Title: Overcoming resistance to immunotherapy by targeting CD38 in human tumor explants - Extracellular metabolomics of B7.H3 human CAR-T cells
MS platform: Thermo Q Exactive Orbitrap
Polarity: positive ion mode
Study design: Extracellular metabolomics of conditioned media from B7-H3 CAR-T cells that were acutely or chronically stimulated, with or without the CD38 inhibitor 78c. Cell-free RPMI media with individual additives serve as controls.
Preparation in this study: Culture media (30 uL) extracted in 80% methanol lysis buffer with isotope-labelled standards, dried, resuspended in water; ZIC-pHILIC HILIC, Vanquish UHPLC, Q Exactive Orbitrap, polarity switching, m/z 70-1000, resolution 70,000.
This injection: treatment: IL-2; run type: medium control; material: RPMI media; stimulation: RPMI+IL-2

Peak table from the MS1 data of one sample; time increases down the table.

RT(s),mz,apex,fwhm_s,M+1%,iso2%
457,285.058,1.4e6,30,-,-
457,366.116,1.3e6,18,20,-
457,91.054,1.3e6,10,-,-
457,107.049,8.5e5,12,-,-
457,206.082,7.7e5,12,-,-
457,173.081,7.0e5,9,-,-
457,170.100,6.8e5,9,-,-
457,188.071,5.6e5,15,-,-
457,109.076,5.2e5,17,-,-
457,113.035,4.5e5,14,-,-
457,77.038,3.7e5,9,-,-
457,169.061,3.1e5,13,-,-
457,288.203,3.0e5,15,-,-
457,212.165,2.5e5,10,-,-
458,575.130,2.5e6,21,31,17
458,137.060,1.7e6,13,12,-
458,183.079,1.6e6,13,-,-
458,171.090,1.1e6,14,-,-
458,164.071,8.6e5,13,-,-
458,95.049,6.9e5,13,-,-
458,144.096,5.8e5,13,-,-
458,207.124,3.7e5,17,-,-
458,153.066,3.4e5,14,-,-
458,142.134,3.2e5,27,-,-
458,101.070,2.8e5,12,-,-
458,96.068,2.6e5,13,-,-
458,429.101,2.5e5,10,-,-
459,191.105,2.5e6,13,-,-
459,127.076,1.6e6,13,-,-
459,223.108,1.4e6,13,-,-
459,125.071,9.3e5,31,-,-
459,103.054,7.7e5,15,-,-
459,136.070,7.6e5,10,-,-
459,182.015,7.5e5,10,-,-
459,165.049,5.7e5,7,-,-
459,117.068,4.9e5,6,-,-
459,260.059,4.6e5,13,-,-
459,160.076,4.4e5,13,-,-
459,155.107,4.0e5,63,-,-
459,173.137,2.8e5,35,-,-
459,353.207,2.4e5,6,-,-
459,129.092,2.3e5,8,-,-
460,126.103,1.4e6,15,-,-
460,156.074,1.3e6,13,-,-
460,115.039,1.2e6,16,-,-
460,327.127,1.2e6,24,-,-
460,100.076,8.6e5,15,-,-
460,445.154,6.8e5,12,-,-
460,165.048,6.6e5,12,-,-
460,137.073,4.1e5,14,-,-
460,228.098,3.9e5,23,-,-
460,122.068,3.4e5,10,-,-
460,289.187,3.4e5,12,-,-
460,109.065,3.4e5,10,-,-
460,597.112,3.1e5,20,-,-
460,194.113,3.0e5,14,-,-
460,131.163,2.6e5,16,-,-
462,170.085,7.2e5,13,-,-
462,182.106,3.4e5,10,-,-
462,182.053,3.3e5,13,-,-
462,112.112,3.3e5,86,-,-
462,280.118,3.0e5,3,-,-
462,382.090,2.7e5,13,-,-
463,273.108,1.2e6,27,-,-
463,189.087,1.0e6,13,-,-
463,123.040,8.4e5,9,-,-
463,420.213,5.0e5,18,-,-
463,171.077,4.7e5,15,-,-
463,182.148,3.9e5,6,-,-
464,217.082,1.4e6,25,-,-
464,290.269,2.7e5,10,-,-
464,150.076,2.7e5,16,-,-
464,200.201,2.5e5,61,-,-
465,114.092,2.5e6,16,-,-
465,190.108,2.1e6,68,-,-
465,170.129,1.4e6,23,-,-
465,88.076,1.1e6,69,-,-
465,162.104,1.1e6,15,-,-
465,133.061,8.9e5,16,-,-
465,152.048,7.3e5,74,-,-
465,115.050,6.3e5,15,-,-
465,367.050,5.5e5,21,-,-
465,276.196,3.5e5,7,-,-
465,308.113,3.5e5,24,-,-
465,268.093,3.2e5,24,-,-
465,180.069,3.1e5,14,-,-
465,230.066,2.8e5,22,-,-
465,99.055,2.5e5,27,-,-
465,128.082,2.4e5,6,-,-
466,146.981,7.1e5,30,-,-
467,286.103,3.1e5,21,-,-
469,161.092,2.6e6,14,11,-
469,144.066,1.2e6,21,-,-
469,166.098,5.0e5,78,-,-
469,170.085,3.7e5,6,-,-
469,162.126,3.6e5,12,-,-
469,162.135,2.8e5,12,-,-
469,211.144,2.4e5,15,-,-
470,168.138,5.1e5,66,-,-
470,154.057,4.0e5,13,-,-
470,201.051,3.4e5,17,-,-
471,144.982,1.5e6,36,-,-
471,163.110,1.2e6,13,-,-
471,198.076,1.1e6,15,-,-
471,109.101,5.6e5,62,-,-
471,102.091,5.1e5,16,-,-
471,206.045,4.2e5,12,-,-
471,138.055,3.6e5,20,-,-
471,146.154,2.6e5,58,-,-
472,229.093,8.7e5,13,-,-
472,204.160,4.7e5,14,-,-
472,301.053,2.8e5,13,-,-
472,128.954,2.8e5,43,-,-
472,337.161,2.6e5,10,-,-
473,251.075,1.1e6,9,-,-
473,175.119,1.1e6,23,-,-
473,206.102,4.7e5,10,-,-
473,152.071,2.4e5,37,-,-
474,350.162,1.2e6,10,23,-
474,212.067,5.5e5,13,-,-
474,162.102,5.3e5,14,-,-
474,312.111,3.8e5,14,-,-
474,260.197,3.4e5,18,-,-
474,290.160,3.0e5,20,-,-
474,267.049,2.7e5,10,-,-
474,349.165,2.6e5,7,-,-
474,103.039,2.6e5,9,-,-
474,532.184,2.4e5,8,-,-
474,251.988,2.4e5,35,-,-
474,165.051,2.3e5,13,-,-
475,263.124,1.4e6,12,-,-
475,233.113,1.0e6,14,-,-
475,257.027,8.5e5,12,-,-
475,89.035,8.2e5,10,-,-
475,261.121,7.8e5,20,-,-
475,379.121,5.7e5,10,-,-
475,549.198,3.6e5,14,-,-
475,456.116,3.2e5,13,-,-
475,177.087,2.7e5,18,-,-
475,221.113,2.5e5,18,-,-
475,325.089,2.5e5,10,-,-
475,164.092,2.4e5,37,-,-
477,550.195,1.2e6,12,28,-
477,155.043,3.0e5,18,-,-
477,572.057,2.8e5,16,-,-
477,233.063,2.8e5,15,-,-
477,323.000,2.8e5,20,-,-
477,190.119,2.7e5,12,-,-
477,468.083,2.4e5,10,-,-
477,270.145,2.4e5,9,-,-
477,174.040,2.4e5,24,-,-
477,261.145,2.3e5,17,-,-
477,329.007,2.3e5,25,-,-
478,175.118,1.8e6,16,-,-
478,250.051,1.0e6,21,-,-
478,385.004,7.1e5,21,-,-
478,489.124,5.4e5,16,-,-
478,573.053,5.2e5,15,-,-
478,429.058,3.8e5,13,-,-
478,205.097,3.4e5,31,-,-
478,218.114,3.1e5,17,-,-
478,192.102,2.4e5,28,-,-
478,337.172,2.4e5,18,-,-
479,413.084,1.5e6,15,-,-
479,150.058,1.4e6,16,-,-
479,129.102,1.1e6,16,-,-
479,194.118,9.1e5,63,-,-
479,133.032,7.3e5,12,-,-
479,262.129,6.1e5,22,-,-
479,281.030,5.8e5,18,-,-
479,186.076,4.6e5,24,-,-
479,166.071,4.1e5,32,-,-
479,500.215,3.9e5,12,-,-
479,200.017,2.6e5,17,-,-
480,579.152,2.4e6,13,21,8
480,406.080,1.8e6,14,-,-
480,302.071,1.7e6,21,-,-
480,578.155,1.3e6,10,-,-
480,307.026,1.3e6,20,-,-
480,490.121,9.6e5,15,-,-
480,494.080,9.0e5,14,-,-
480,595.126,6.9e5,10,-,-
480,380.048,5.7e5,21,-,-
480,277.089,5.5e5,14,-,-
480,163.060,4.9e5,16,-,-
480,511.050,4.2e5,14,-,-
480,594.129,3.9e5,13,-,-
480,683.125,3.4e5,12,-,-
480,602.190,3.2e5,13,-,-
480,279.067,3.1e5,7,-,-
480,759.214,2.9e5,12,-,-
480,682.127,2.8e5,14,-,-
480,153.041,2.3e5,23,-,-
480,403.230,2.3e5,10,-,-
481,204.087,2.7e6,16,10,-
481,147.022,2.1e6,18,-,-
481,145.050,1.9e6,15,-,-
481,85.028,1.3e6,17,-,-
481,244.079,9.4e5,15,-,-
481,216.098,7.8e5,12,-,-
481,469.080,6.9e5,15,26,-
481,368.136,6.7e5,15,-,-
481,219.027,4.0e5,13,-,-
481,244.166,2.6e5,10,-,-
481,198.097,2.5e5,14,-,-
481,657.128,2.4e5,12,-,-
482,127.039,1.5e6,16,-,-
482,176.105,1.1e6,15,-,-
482,156.102,1.0e6,14,-,-
482,274.103,9.4e5,17,-,-
482,376.102,4.5e5,10,-,-
482,97.028,4.1e5,15,-,-
482,574.196,4.0e5,13,-,-
482,286.140,3.6e5,23,-,-
482,115.087,3.4e5,20,-,-
482,297.078,3.3e5,14,-,-
482,213.087,2.5e5,23,-,-
482,109.029,2.5e5,12,-,-
484,130.086,2.7e6,7,-,-
484,495.076,1.6e6,15,17,-
484,148.061,8.7e5,25,-,-
484,472.183,8.5e5,13,20,-
484,520.145,6.5e5,10,24,-
484,382.151,5.1e5,15,-,-
484,409.073,4.7e5,14,-,-
484,301.075,4.6e5,17,-,-
484,412.088,4.2e5,12,-,-
484,601.134,3.6e5,13,-,-
484,243.098,3.2e5,21,-,-
484,414.087,2.8e5,15,-,-
484,140.082,2.7e5,13,-,-
484,471.187,2.5e5,14,-,-
485,287.081,1.6e6,12,13,-
485,157.097,5.7e5,17,-,-
485,188.092,5.5e5,10,-,-
485,188.053,3.9e5,8,-,-
485,225.098,3.2e5,16,-,-
485,403.014,2.6e5,27,-,-
486,197.090,2.7e6,16,8,-
486,203.139,8.6e5,18,-,-
486,348.069,7.4e5,14,-,-
486,222.043,5.3e5,27,-,-
486,258.109,3.6e5,18,-,-
486,213.064,3.3e5,14,-,-
486,195.038,3.2e5,12,-,-
486,240.108,3.0e5,7,-,-
486,175.169,2.8e5,15,-,-
487,150.076,5.8e5,16,-,-
487,302.135,5.5e5,21,-,-
487,406.132,4.3e5,13,-,-
487,951.378,4.0e5,28,-,-
487,306.030,3.6e5,18,-,-
487,190.071,2.7e5,30,-,-
487,534.167,2.5e5,8,-,-
487,856.240,2.3e5,10,-,-
488,229.082,7.3e5,10,-,-
488,306.058,6.4e5,10,-,-
489,392.193,2.7e6,12,21,-
489,349.052,2.0e6,10,12,-
489,318.130,6.8e5,10,-,-
489,232.093,3.0e5,15,-,-
489,248.124,2.7e5,20,-,-
489,205.082,2.4e5,9,-,-
490,241.130,2.9e6,14,10,-
490,172.133,2.2e6,68,-,-
490,106.086,2.0e6,15,-,-
490,167.053,6.6e5,7,-,-
490,246.108,6.2e5,13,-,-
490,84.081,4.6e5,15,-,-
490,261.156,4.1e5,9,-,-
490,140.071,2.5e5,17,-,-
492,83.060,2.8e6,31,-,-
492,310.096,2.0e6,10,10,-
492,192.087,1.4e6,9,-,-
492,236.014,1.3e6,36,-,-
492,292.085,1.1e6,12,15,-
492,950.711,1.1e6,16,-,-
492,244.064,7.5e5,12,-,-
492,856.041,7.0e5,9,-,-
492,166.045,6.9e5,16,-,-
492,222.097,5.6e5,36,-,-
492,178.123,3.8e5,59,-,-
492,341.084,3.5e5,9,-,-
492,329.030,3.2e5,14,-,-
492,350.088,2.4e5,12,-,-
492,152.082,2.4e5,15,-,-
493,198.088,9.9e5,12,-,-
493,951.267,6.1e5,23,-,-
493,261.108,6.1e5,12,-,-
493,232.082,5.3e5,30,-,-
493,173.092,5.1e5,15,-,-
493,166.043,4.3e5,18,-,-
493,365.174,3.8e5,18,-,-
493,164.067,3.7e5,28,-,-
493,284.143,3.2e5,17,-,-
493,274.076,2.3e5,16,-,-
494,114.066,1.5e6,17,-,-
494,173.103,3.4e5,48,-,-
494,311.037,3.2e5,22,-,-
494,261.054,3.0e5,9,-,-
495,166.048,1.4e6,9,-,-
495,951.045,1.4e6,21,-,-
495,950.934,1.3e6,22,-,-
495,950.487,3.9e5,23,75,-
496,291.640,2.2e6,47,27,-
496,123.041,7.9e5,43,-,-
496,331.099,5.9e5,8,-,-
496,457.149,4.7e5,10,-,-
496,237.108,4.7e5,15,-,-
496,141.030,4.3e5,18,-,-
496,395.166,3.1e5,18,-,-
496,216.113,3.1e5,30,-,-
496,698.996,2.7e5,16,-,-
496,296.073,2.3e5,20,-,-
497,238.071,2.5e6,14,13,-
497,74.024,2.0e6,13,-,-
497,75.026,1.6e6,13,-,-
497,102.055,1.5e6,14,-,-
497,167.053,1.5e6,13,-,-
497,231.145,1.3e6,14,-,-
497,255.134,5.0e5,15,-,-
497,210.017,4.4e5,10,-,-
497,377.141,3.7e5,14,-,-
497,158.056,3.6e5,18,-,-
497,359.148,2.8e5,10,-,-
497,171.064,2.6e5,14,-,-
499,242.066,1.4e6,10,13,-
499,204.009,1.2e6,9,-,-
499,226.071,9.7e5,14,-,-
499,154.044,6.9e5,15,-,-
499,855.840,3.8e5,18,-,-
499,131.016,3.7e5,10,-,-
499,194.049,3.4e5,8,-,-
499,856.141,3.1e5,7,-,-
499,174.063,2.7e5,14,-,-
499,479.131,2.7e5,9,-,-
499,525.173,2.5e5,8,-,-
499,244.031,2.5e5,12,-,-
500,330.059,1.7e6,14,13,-
500,950.823,1.6e6,15,-,-
500,950.600,8.6e5,7,-,-
500,300.645,6.0e5,37,-,-
500,142.576,3.1e5,16,-,-
500,166.065,3.1e5,9,-,-
500,705.656,2.9e5,6,-,-
500,269.111,2.4e5,7,-,-
501,951.157,9.6e5,23,-,-
501,697.995,8.0e5,21,100,-
501,166.111,4.0e5,13,-,-
501,504.150,3.1e5,8,-,-
501,203.015,2.6e5,14,-,-
502,229.130,6.9e5,12,-,-
502,855.941,4.1e5,13,-,-
502,237.196,2.4e5,80,-,-
503,279.119,1.6e6,17,11,-
503,303.090,7.0e5,12,-,-
503,387.020,6.9e5,10,-,-
503,286.064,6.1e5,12,-,-
503,408.061,5.1e5,12,-,-
503,376.085,4.0e5,21,-,-
503,296.098,3.8e5,21,-,-
503,382.064,3.8e5,9,-,-
503,411.107,3.6e5,8,-,-
503,407.064,3.3e5,9,-,-
503,325.016,3.3e5,12,-,-
503,577.085,2.4e5,8,-,-
503,285.087,2.4e5,13,-,-
504,287.060,2.4e6,12,-,-
504,440.157,2.3e6,13,23,-
504,395.133,2.2e6,9,16,-
504,225.048,1.2e6,9,-,-
504,308.046,1.0e6,12,-,-
504,373.151,9.8e5,9,-,-
504,499.108,8.8e5,9,-,-
504,394.137,6.9e5,9,-,-
504,218.077,5.9e5,10,-,-
504,494.152,5.9e5,8,-,-
504,251.039,5.7e5,12,-,-
504,354.103,4.8e5,25,-,-
504,279.159,4.2e5,61,-,-
504,498.111,4.0e5,9,-,-
504,390.178,3.8e5,9,-,-
504,391.182,2.9e5,8,-,-
504,243.049,2.6e5,29,-,-
504,250.043,2.5e5,6,-,-
504,331.024,2.4e5,13,-,-
505,230.114,5.3e5,15,-,-
505,384.167,2.9e5,16,-,-
505,233.028,2.8e5,12,-,-
507,142.074,2.5e6,5,-,-
507,276.144,1.9e6,12,10,-
507,167.045,1.4e6,9,-,-
507,192.087,1.2e6,13,-,-
507,187.072,1.1e6,10,-,-
507,137.035,9.0e5,12,-,-
507,194.093,5.3e5,23,-,-
507,199.083,4.5e5,8,-,-
507,210.088,4.2e5,16,-,-
507,196.061,3.8e5,13,-,-
507,177.088,3.7e5,16,-,-
